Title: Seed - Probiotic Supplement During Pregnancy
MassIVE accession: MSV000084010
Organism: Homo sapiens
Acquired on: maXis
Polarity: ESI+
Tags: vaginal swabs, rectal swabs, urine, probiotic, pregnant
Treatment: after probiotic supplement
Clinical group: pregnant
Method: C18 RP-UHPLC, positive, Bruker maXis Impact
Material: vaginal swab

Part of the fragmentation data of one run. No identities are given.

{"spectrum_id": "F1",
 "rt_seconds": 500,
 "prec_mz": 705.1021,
 "x": [89.0580, 184.0717, 185.0754, 283.2635, 311.2936, 312.2963, 378.2177, 561.5359, 675.7504, 690.0927, 690.4283, 702.7608, 703.0968, 705.1011],
 "intensity": [11, 466, 29, 32, 100, 31, 12, 11, 12, 27, 23, 18, 30, 999]}

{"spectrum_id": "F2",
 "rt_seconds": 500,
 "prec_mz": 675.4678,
 "x": [675.4683, 675.7552, 675.8149, 675.9062],
 "intensity": [999, 6, 14, 9]}

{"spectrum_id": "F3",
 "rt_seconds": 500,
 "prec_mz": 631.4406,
 "x": [631.4415, 631.7758, 631.8638],
 "intensity": [999, 14, 8]}

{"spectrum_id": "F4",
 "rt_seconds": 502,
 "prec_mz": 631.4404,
 "x": [375.1972, 631.4407],
 "intensity": [9, 999]}

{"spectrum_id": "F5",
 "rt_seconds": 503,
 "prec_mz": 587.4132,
 "x": [331.1709, 587.4138],
 "intensity": [14, 999]}

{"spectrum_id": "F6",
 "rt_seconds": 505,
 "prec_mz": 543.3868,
 "x": [287.1446, 543.3875],
 "intensity": [17, 999]}

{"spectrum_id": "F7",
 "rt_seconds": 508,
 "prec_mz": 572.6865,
 "x": [89.0580, 133.0844, 218.0959, 283.2608, 311.2929, 312.2940, 569.4023, 570.6753, 571.0162, 572.6838],
 "intensity": [10, 13, 6, 6, 97, 24, 13, 27, 20, 999]}

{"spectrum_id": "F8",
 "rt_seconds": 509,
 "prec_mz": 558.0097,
 "x": [89.0577, 133.0831, 139.0274, 233.0679, 311.2929, 312.2974, 333.1902, 377.2116, 554.8530, 555.3586, 555.8593, 556.0003, 556.3373, 558.0079],
 "intensity": [9, 17, 6, 5, 94, 22, 6, 7, 12, 5, 6, 38, 27, 999]}

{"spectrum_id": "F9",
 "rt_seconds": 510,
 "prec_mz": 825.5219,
 "x": [133.0838, 311.2930, 312.2961, 825.5212],
 "intensity": [7, 58, 13, 999]}

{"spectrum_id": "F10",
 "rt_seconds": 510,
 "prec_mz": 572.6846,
 "x": [569.4028, 570.4061, 572.6838],
 "intensity": [999, 567, 131]}

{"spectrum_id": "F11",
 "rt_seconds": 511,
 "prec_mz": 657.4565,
 "x": [283.2620, 657.4563],
 "intensity": [8, 999]}

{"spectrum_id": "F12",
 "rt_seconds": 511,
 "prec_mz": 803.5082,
 "x": [311.2930, 312.2968, 803.5079],
 "intensity": [52, 12, 999]}

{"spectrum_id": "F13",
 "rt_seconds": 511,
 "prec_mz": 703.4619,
 "x": [184.0712, 185.0726, 311.2924, 377.1824, 561.5207, 587.4153, 588.4196, 631.4023, 632.4019, 701.4827, 703.4616],
 "intensity": [225, 8, 9, 10, 12, 39, 17, 22, 8, 380, 999]}

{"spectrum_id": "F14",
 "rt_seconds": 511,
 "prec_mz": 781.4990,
 "x": [133.0834, 311.2931, 312.2975, 781.4952],
 "intensity": [6, 52, 11, 999]}

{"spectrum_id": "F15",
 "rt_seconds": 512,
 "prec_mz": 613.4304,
 "x": [331.1723, 499.3642, 543.3549, 613.4302],
 "intensity": [6, 8, 7, 999]}

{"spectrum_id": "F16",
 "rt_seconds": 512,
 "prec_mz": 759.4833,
 "x": [133.0835, 184.0711, 311.2930, 312.2970, 759.4818],
 "intensity": [9, 27, 51, 13, 999]}

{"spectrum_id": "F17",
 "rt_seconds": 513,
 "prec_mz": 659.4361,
 "x": [543.3865, 544.3892, 587.3817, 657.4560, 659.4355],
 "intensity": [17, 8, 16, 388, 999]}

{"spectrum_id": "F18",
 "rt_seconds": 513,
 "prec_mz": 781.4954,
 "x": [146.9812, 184.0720, 311.2929, 312.2974, 597.4980, 715.4540, 715.9534, 737.4659, 737.9669, 738.4670, 745.4437, 781.4960],
 "intensity": [7, 31, 38, 9, 7, 6, 5, 30, 23, 7, 5, 999]}

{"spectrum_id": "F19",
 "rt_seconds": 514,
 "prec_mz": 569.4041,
 "x": [287.1454, 455.3350, 499.3289, 499.3618, 569.4038],
 "intensity": [6, 7, 5, 7, 999]}

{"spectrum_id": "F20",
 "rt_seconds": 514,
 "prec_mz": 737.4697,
 "x": [311.2937, 312.2984, 737.4689],
 "intensity": [39, 7, 999]}

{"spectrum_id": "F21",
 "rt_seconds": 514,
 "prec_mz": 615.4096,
 "x": [525.3732, 543.3891, 613.4296, 615.4097],
 "intensity": [8, 16, 361, 999]}

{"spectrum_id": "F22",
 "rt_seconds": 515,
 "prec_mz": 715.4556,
 "x": [311.2925, 312.2976, 715.4555],
 "intensity": [32, 7, 999]}

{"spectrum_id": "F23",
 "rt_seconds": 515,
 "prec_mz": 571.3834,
 "x": [481.3483, 499.3628, 500.3654, 569.4043, 571.3831],
 "intensity": [7, 23, 6, 159, 999]}

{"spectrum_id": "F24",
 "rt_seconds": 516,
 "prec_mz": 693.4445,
 "x": [133.0841, 311.2933, 312.2972, 693.4420],
 "intensity": [5, 52, 11, 999]}

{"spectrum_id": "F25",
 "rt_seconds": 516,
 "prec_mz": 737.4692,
 "x": [86.0961, 184.0712, 311.2925, 560.3078, 671.4294, 671.9280, 672.4257, 693.4446, 693.9398, 694.4469, 733.5109, 734.5134, 735.5170, 737.4695],
 "intensity": [19, 46, 75, 25, 104, 89, 32, 92, 76, 39, 48, 427, 135, 999]}

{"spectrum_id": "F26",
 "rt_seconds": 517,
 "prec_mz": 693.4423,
 "x": [311.2929, 312.2963, 693.4423],
 "intensity": [28, 8, 999]}

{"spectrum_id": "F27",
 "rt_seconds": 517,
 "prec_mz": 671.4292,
 "x": [311.2936, 312.2962, 671.4287],
 "intensity": [41, 9, 999]}

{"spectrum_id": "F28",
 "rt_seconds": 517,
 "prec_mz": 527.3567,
 "x": [455.3359, 525.3774, 527.3566],
 "intensity": [25, 590, 999]}

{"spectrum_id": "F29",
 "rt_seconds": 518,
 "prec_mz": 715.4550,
 "x": [184.0704, 297.2776, 298.2786, 311.2943, 575.5429, 577.5332, 649.4182, 649.9194, 650.4103, 671.4329, 671.9321, 682.4127, 689.3884, 715.4564],
 "intensity": [266, 82, 66, 76, 25, 45, 160, 109, 33, 193, 89, 26, 30, 999]}

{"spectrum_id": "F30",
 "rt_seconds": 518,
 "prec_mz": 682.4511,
 "x": [297.2768, 309.2764, 311.2942, 312.2959, 569.4020, 613.3880, 649.4147, 649.9174, 650.4184, 650.9235, 651.4194, 679.4146, 679.9184, 680.4150],
 "intensity": [29, 24, 207, 38, 56, 36, 999, 731, 301, 98, 22, 134, 83, 85]}

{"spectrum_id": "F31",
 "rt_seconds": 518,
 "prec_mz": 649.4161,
 "x": [311.2940, 312.2984, 649.4155],
 "intensity": [33, 10, 999]}

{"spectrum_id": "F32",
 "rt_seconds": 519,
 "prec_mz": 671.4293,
 "x": [297.2776, 298.2779, 311.2939, 312.2999, 627.3963, 627.8972, 671.4293],
 "intensity": [9, 10, 31, 9, 5, 6, 999]}

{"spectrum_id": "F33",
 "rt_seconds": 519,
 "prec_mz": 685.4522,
 "x": [297.2765, 311.2906, 615.3747, 627.3997, 649.4159, 649.9175, 650.4202, 650.9175, 685.4518],
 "intensity": [21, 9, 6, 9, 307, 223, 93, 31, 999]}

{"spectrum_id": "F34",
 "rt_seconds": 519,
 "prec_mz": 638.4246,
 "x": [133.0851, 144.0741, 309.2771, 311.2940, 312.2974, 377.2118, 525.3861, 569.3947, 605.3967, 605.8922, 635.3882, 635.8852, 636.0569, 636.3902],
 "intensity": [86, 31, 44, 999, 257, 36, 35, 41, 57, 41, 121, 62, 41, 81]}

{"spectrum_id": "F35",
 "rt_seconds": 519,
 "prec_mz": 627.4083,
 "x": [311.2935, 312.2972, 624.0380, 627.4018],
 "intensity": [41, 9, 6, 999]}

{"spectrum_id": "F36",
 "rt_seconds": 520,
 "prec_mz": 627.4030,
 "x": [311.2932, 312.2983, 624.0345, 627.4026],
 "intensity": [26, 6, 8, 999]}

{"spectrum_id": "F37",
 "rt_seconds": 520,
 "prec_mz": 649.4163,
 "x": [311.2937, 605.8887, 645.4557, 646.4615, 647.4619, 649.4161],
 "intensity": [43, 16, 51, 737, 214, 999]}

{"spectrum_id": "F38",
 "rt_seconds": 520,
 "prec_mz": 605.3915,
 "x": [311.2943, 312.2967, 602.4349, 603.4351, 605.3891],
 "intensity": [46, 12, 29, 9, 999]}

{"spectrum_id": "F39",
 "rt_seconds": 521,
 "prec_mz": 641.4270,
 "x": [297.2796, 311.2940, 551.4006, 569.4049, 605.3876, 605.8896, 606.3931, 606.8968, 607.3925, 641.4264],
 "intensity": [16, 17, 8, 10, 369, 253, 89, 26, 9, 999]}

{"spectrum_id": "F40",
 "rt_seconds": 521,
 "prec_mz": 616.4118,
 "x": [309.2779, 311.2943, 312.2983, 455.9923, 477.9893, 540.0067, 558.0192, 583.3776, 583.8758, 584.3722, 613.3729, 613.4303, 614.3776, 614.4330],
 "intensity": [155, 999, 268, 99, 135, 348, 137, 639, 390, 137, 113, 808, 98, 486]}

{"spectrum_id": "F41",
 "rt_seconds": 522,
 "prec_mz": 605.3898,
 "x": [311.2947, 312.2949, 602.4350, 603.4370, 605.3894],
 "intensity": [23, 6, 129, 36, 999]}

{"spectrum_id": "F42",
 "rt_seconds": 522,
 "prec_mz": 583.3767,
 "x": [311.2934, 312.2981, 583.3755],
 "intensity": [39, 10, 999]}

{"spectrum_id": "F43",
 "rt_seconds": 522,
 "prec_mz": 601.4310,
 "x": [311.2945, 312.2956, 463.2542, 597.4017, 598.4012, 598.8821, 599.4042, 601.4317],
 "intensity": [26, 5, 6, 5, 155, 21, 48, 999]}

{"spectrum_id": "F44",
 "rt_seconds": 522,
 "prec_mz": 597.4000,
 "x": [177.1070, 297.2786, 311.2939, 312.2997, 313.3039, 507.3686, 525.3732, 526.3795, 561.3620, 561.8640, 562.3690, 562.8625, 595.4043, 597.3994],
 "intensity": [8, 42, 143, 30, 8, 8, 26, 10, 108, 55, 27, 10, 7, 999]}

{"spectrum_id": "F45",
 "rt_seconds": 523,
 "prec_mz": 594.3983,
 "x": [297.2770, 309.2783, 311.2955, 312.3010, 525.3715, 561.3636, 561.8622, 562.3646, 562.8733, 591.3616, 591.8632, 592.0308, 592.3712, 592.7032],
 "intensity": [74, 69, 584, 50, 60, 999, 641, 282, 72, 69, 33, 129, 115, 44]}

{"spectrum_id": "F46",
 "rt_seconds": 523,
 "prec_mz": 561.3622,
 "x": [311.2936, 312.2963, 558.4073, 559.4108, 561.3616],
 "intensity": [46, 10, 74, 24, 999]}

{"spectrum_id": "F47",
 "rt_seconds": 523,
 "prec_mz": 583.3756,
 "x": [311.2942, 406.2131, 583.3751],
 "intensity": [27, 7, 999]}

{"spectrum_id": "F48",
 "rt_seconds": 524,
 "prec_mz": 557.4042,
 "x": [218.0960, 311.2945, 312.2975, 554.3765, 555.3843, 557.4043],
 "intensity": [5, 100, 14, 27, 11, 999]}

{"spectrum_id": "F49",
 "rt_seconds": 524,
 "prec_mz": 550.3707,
 "x": [89.0563, 133.0844, 144.0746, 297.2808, 311.2937, 312.2963, 313.2996, 333.1856, 377.2162, 421.2422],
 "intensity": [50, 38, 21, 32, 999, 176, 23, 20, 24, 25]}

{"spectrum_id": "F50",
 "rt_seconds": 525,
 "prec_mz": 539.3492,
 "x": [311.2935, 312.2957, 539.3486],
 "intensity": [37, 9, 999]}

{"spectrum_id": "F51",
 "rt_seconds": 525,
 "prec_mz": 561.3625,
 "x": [283.2633, 311.2918, 312.2979, 558.4075, 559.4019, 561.3616],
 "intensity": [7, 29, 10, 21, 9, 999]}

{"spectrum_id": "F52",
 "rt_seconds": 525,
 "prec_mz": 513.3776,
 "x": [89.0603, 133.0846, 218.0957, 283.2599, 311.2933, 312.2969, 511.3418, 513.3773],
 "intensity": [11, 20, 9, 9, 283, 49, 8, 999]}

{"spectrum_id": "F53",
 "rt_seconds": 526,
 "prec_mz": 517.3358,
 "x": [311.2940, 312.2968, 517.3353],
 "intensity": [29, 6, 999]}

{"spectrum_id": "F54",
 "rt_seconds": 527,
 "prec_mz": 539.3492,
 "x": [89.0571, 311.2935, 312.2975, 539.3481],
 "intensity": [8, 30, 12, 999]}

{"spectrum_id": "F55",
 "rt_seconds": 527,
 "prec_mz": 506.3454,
 "x": [89.0567, 133.0841, 311.2931, 312.2976, 313.2967, 377.2126],
 "intensity": [29, 26, 999, 168, 33, 32]}

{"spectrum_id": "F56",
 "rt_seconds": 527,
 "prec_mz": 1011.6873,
 "x": [311.2891, 1011.6870],
 "intensity": [9, 999]}

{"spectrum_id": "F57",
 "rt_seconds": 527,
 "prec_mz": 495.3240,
 "x": [311.2942, 312.2958, 492.3101, 495.3215],
 "intensity": [47, 9, 6, 999]}

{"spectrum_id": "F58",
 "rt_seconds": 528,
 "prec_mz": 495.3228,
 "x": [184.8863, 311.2950, 312.2966, 492.8144, 495.3223],
 "intensity": [5, 19, 9, 9, 999]}

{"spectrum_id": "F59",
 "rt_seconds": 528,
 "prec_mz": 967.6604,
 "x": [967.6607],
 "intensity": [999]}

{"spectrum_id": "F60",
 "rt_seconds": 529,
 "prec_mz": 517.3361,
 "x": [283.2614, 311.2885, 312.3031, 517.3341],
 "intensity": [34, 34, 42, 999]}

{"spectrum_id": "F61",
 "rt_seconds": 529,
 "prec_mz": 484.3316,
 "x": [311.2935, 312.2992, 313.3075, 377.2143, 481.2607, 481.3480, 482.3556],
 "intensity": [999, 137, 59, 55, 103, 154, 90]}

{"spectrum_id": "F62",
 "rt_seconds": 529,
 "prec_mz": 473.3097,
 "x": [161.0624, 183.0778, 189.0395, 196.0851, 240.1139, 311.2927, 337.1652, 470.2977, 470.8020, 473.3069],
 "intensity": [26, 13, 13, 30, 14, 134, 14, 38, 23, 999]}

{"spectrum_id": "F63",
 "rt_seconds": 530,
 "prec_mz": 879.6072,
 "x": [879.6080],
 "intensity": [999]}

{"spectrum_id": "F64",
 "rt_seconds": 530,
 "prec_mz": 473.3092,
 "x": [218.0965, 311.2972, 312.2993, 470.8013, 473.3080],
 "intensity": [40, 100, 41, 49, 999]}

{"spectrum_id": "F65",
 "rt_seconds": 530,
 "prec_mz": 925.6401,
 "x": [923.6348, 925.6397],
 "intensity": [999, 141]}

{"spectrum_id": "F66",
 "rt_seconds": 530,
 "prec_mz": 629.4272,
 "x": [311.2906, 626.0443, 626.4088, 626.9174, 627.3853, 627.4227, 627.8830, 629.4265],
 "intensity": [11, 18, 17, 19, 13, 15, 8, 999]}

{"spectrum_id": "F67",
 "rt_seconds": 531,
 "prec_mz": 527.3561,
 "x": [95.0838, 311.2948, 312.2964, 481.3508, 524.8203, 525.2946, 525.3754, 527.3568],
 "intensity": [16, 26, 20, 18, 21, 28, 159, 999]}

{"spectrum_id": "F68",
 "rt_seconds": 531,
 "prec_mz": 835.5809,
 "x": [835.5812],
 "intensity": [999]}

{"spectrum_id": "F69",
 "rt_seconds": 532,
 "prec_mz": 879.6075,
 "x": [879.6079],
 "intensity": [999]}

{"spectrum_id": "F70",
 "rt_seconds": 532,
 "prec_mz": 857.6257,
 "x": [89.0582, 133.0841, 283.2612, 311.2938, 312.2958, 313.2985, 791.5534, 792.5573, 793.5632, 794.5531, 825.4965, 853.5529, 854.5592, 855.5598],
 "intensity": [32, 63, 30, 890, 194, 36, 999, 368, 85, 25, 20, 52, 95, 31]}

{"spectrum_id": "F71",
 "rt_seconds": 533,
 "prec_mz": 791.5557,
 "x": [791.5562, 791.9316],
 "intensity": [999, 7]}

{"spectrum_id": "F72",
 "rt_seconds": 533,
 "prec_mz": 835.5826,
 "x": [835.5828],
 "intensity": [999]}

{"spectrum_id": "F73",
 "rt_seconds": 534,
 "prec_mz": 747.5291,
 "x": [747.5290],
 "intensity": [999]}

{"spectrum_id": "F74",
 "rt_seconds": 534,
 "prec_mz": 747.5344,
 "x": [747.5351, 747.9004, 747.9937],
 "intensity": [999, 11, 6]}

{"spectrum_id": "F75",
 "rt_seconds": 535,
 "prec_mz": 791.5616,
 "x": [791.5618],
 "intensity": [999]}

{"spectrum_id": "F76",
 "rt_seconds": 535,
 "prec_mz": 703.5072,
 "x": [703.5075],
 "intensity": [999]}

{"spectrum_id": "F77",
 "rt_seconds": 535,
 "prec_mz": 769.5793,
 "x": [133.0852, 184.0747, 283.2639, 311.2963, 312.3008, 313.3044, 459.2307, 703.5071, 704.5112, 705.5130, 766.5124],
 "intensity": [40, 21, 46, 861, 189, 23, 22, 999, 360, 65, 115]}

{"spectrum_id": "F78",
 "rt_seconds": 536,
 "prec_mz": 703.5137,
 "x": [703.5142, 703.8679, 703.9605],
 "intensity": [999, 16, 10]}

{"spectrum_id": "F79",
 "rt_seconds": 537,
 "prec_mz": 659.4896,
 "x": [375.2073, 659.4905],
 "intensity": [6, 999]}

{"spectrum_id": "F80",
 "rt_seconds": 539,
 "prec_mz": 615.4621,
 "x": [331.1805, 615.4625],
 "intensity": [8, 999]}

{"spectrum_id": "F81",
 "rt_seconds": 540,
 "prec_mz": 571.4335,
 "x": [287.1526, 571.4337],
 "intensity": [14, 999]}

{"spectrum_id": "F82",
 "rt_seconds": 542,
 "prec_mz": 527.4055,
 "x": [243.1247, 527.4061],
 "intensity": [12, 999]}

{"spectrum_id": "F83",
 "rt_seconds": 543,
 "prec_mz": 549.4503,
 "x": [251.0452, 311.3005, 312.3043, 313.3065, 483.3808],
 "intensity": [39, 999, 240, 33, 86]}

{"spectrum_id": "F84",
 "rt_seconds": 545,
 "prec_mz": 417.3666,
 "x": [158.9780, 160.9730, 311.2997, 312.3044, 313.3070],
 "intensity": [102, 58, 999, 269, 30]}

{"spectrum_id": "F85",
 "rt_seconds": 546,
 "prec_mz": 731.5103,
 "x": [184.0745, 185.0821, 284.8180, 339.2918, 340.2974, 364.2605, 395.3227, 421.1830, 587.5518, 659.4723, 706.8323, 728.4894, 729.4946, 731.5063],
 "intensity": [711, 40, 23, 149, 46, 30, 75, 28, 33, 25, 32, 23, 460, 999]}

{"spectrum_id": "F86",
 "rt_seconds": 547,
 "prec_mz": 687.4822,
 "x": [108.0878, 117.0929, 233.1747, 387.2448, 447.3053, 549.5330, 563.3839, 613.4208, 615.4540, 684.4601, 685.4640, 687.4820],
 "intensity": [6, 9, 7, 6, 7, 9, 8, 9, 7, 5, 61, 999]}

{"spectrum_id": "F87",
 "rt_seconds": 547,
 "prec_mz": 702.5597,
 "x": [184.0749, 265.2541, 279.2720, 308.3002, 339.2946, 340.2985, 364.2672, 365.2685, 561.5356, 562.5421, 698.9821, 699.4897, 699.9924, 700.4943],
 "intensity": [999, 40, 78, 50, 811, 161, 145, 45, 104, 63, 86, 211, 142, 59]}

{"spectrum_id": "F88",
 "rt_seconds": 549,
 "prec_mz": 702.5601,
 "x": [184.0752, 265.2571, 266.2858, 279.2703, 311.2660, 339.2947, 340.2990, 364.2661, 438.2955, 561.5348, 562.5330, 698.9886, 699.4960, 699.9886],
 "intensity": [866, 56, 73, 91, 54, 999, 221, 163, 54, 121, 53, 61, 83, 49]}

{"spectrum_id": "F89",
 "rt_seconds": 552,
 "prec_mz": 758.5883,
 "x": [164.0092, 184.0747, 185.0773, 575.5106, 758.5876],
 "intensity": [26, 999, 76, 41, 74]}

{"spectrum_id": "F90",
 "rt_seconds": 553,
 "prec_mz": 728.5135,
 "x": [164.0089, 184.0748, 185.0774, 311.3016, 339.2923, 340.3003, 587.5529, 682.5029, 725.5190, 725.8489, 726.1788, 726.5135, 726.8439, 728.5126],
 "intensity": [22, 205, 16, 51, 61, 31, 14, 14, 71, 52, 44, 32, 16, 999]}

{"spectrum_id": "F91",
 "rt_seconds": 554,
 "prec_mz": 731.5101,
 "x": [184.0749, 339.2943, 340.2983, 364.2682, 591.5513, 728.5140, 729.0169, 729.5157, 731.5101],
 "intensity": [391, 225, 32, 24, 21, 999, 884, 450, 946]}
